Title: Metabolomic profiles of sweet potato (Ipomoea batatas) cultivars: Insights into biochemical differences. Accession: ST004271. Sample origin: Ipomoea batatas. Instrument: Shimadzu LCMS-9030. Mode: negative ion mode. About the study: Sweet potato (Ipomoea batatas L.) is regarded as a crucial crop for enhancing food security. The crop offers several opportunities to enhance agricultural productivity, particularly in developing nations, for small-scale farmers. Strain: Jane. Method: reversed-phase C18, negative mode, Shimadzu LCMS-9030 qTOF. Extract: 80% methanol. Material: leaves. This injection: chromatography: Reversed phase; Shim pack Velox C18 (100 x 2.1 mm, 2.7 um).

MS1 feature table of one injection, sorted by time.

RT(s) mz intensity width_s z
218 741.263 1.5e3 3 1
218 623.152 1.5e3 3 -
218 689.140 1.3e3 8 -
218 401.144 1.2e3 5 -
218 854.227 1.1e3 3 -
218 691.139 1.0e3 4 -
218 469.147 1.2e3 2 -
218 651.270 9.4e2 4 -
219 797.323 2.3e3 3 1
219 380.164 2.1e3 4 -
219 353.202 1.9e3 2 -
219 763.246 1.6e3 3 -
219 776.344 1.4e3 3 -
219 469.142 1.3e3 2 -
219 388.272 1.1e3 2 -
219 752.184 1.0e3 8 1
219 387.706 1.6e3 2 -
219 617.119 1.1e3 6 -
219 633.143 1.7e3 4 -
219 767.242 1.6e3 3 1
219 387.371 1.2e3 1 -
219 644.048 9.8e2 4 -
219 775.341 3.0e3 3 -
219 866.199 1.8e3 3 -
219 307.080 1.4e3 5 -
219 278.103 9.8e2 4 -
219 691.265 9.4e2 4 -
220 577.156 2.2e3 5 -
220 341.091 1.9e3 5 -
220 759.263 1.8e3 2 -
220 533.263 1.6e3 8 -
220 733.164 1.5e3 6 1
220 367.014 1.5e3 5 -
220 529.099 1.5e3 2 -
220 638.246 1.1e3 3 -
220 941.273 9.9e2 6 1
220 835.214 3.7e3 4 1
220 379.067 2.0e3 4 -
220 491.141 1.5e3 3 -
220 372.080 1.5e3 3 -
220 851.205 1.3e3 6 -
220 503.178 1.2e3 4 -
220 911.192 1.1e3 6 -
220 304.093 1.0e3 4 -
220 319.140 1.0e3 4 -
220 390.177 1.0e3 4 -
220 473.130 1.7e3 5 -
220 721.156 1.4e3 6 -
220 697.167 1.0e3 4 -
220 675.183 1.0e3 4 -
220 384.101 9.9e2 12 -
220 898.214 1.8e3 10 -
220 531.362 1.7e3 4 -
220 532.044 1.2e3 1 1
220 755.278 2.9e3 3 1
220 643.044 2.4e3 5 -
220 626.189 1.2e3 5 -
221 516.143 2.1e3 1 -
221 531.790 1.4e3 4 -
221 621.146 1.3e3 7 -
221 206.082 2.7e3 4 -
221 532.214 1.3e3 4 -
221 747.178 1.1e3 4 -
221 782.192 1.1e3 5 -
221 591.137 1.1e3 12 -
221 721.202 1.0e3 3 -
221 925.206 9.7e2 5 -
221 348.138 9.4e2 4 -
221 739.190 2.5e3 3 1
221 629.089 2.5e3 5 1
221 679.209 1.5e3 4 -
221 421.166 1.2e3 5 -
221 265.054 9.9e2 5 -
221 365.052 3.7e3 5 -
221 897.211 3.6e3 9 -
221 532.249 3.2e3 2 -
221 498.605 2.5e3 9 1
221 900.230 2.5e3 8 1
221 435.093 1.9e3 8 -
221 727.247 1.3e3 4 -
221 618.184 1.2e3 3 -
221 756.190 1.1e3 4 -
221 239.092 1.0e3 5 -
221 781.220 9.4e2 3 -
222 735.216 2.1e3 3 1
222 619.170 1.7e3 3 -
222 365.182 1.5e3 4 -
222 839.225 1.4e3 3 -
222 601.136 1.4e3 4 -
222 726.175 1.2e3 6 -
222 531.601 1.2e3 2 -
222 531.373 1.0e3 3 -
222 207.051 9.8e2 5 -
222 545.097 9.7e2 4 -
222 996.203 9.7e2 10 -
222 532.681 9.5e2 4 -
222 836.188 2.4e3 1 -
222 532.605 1.2e3 6 -
222 386.118 1.1e3 4 -
222 771.177 1.1e3 4 -
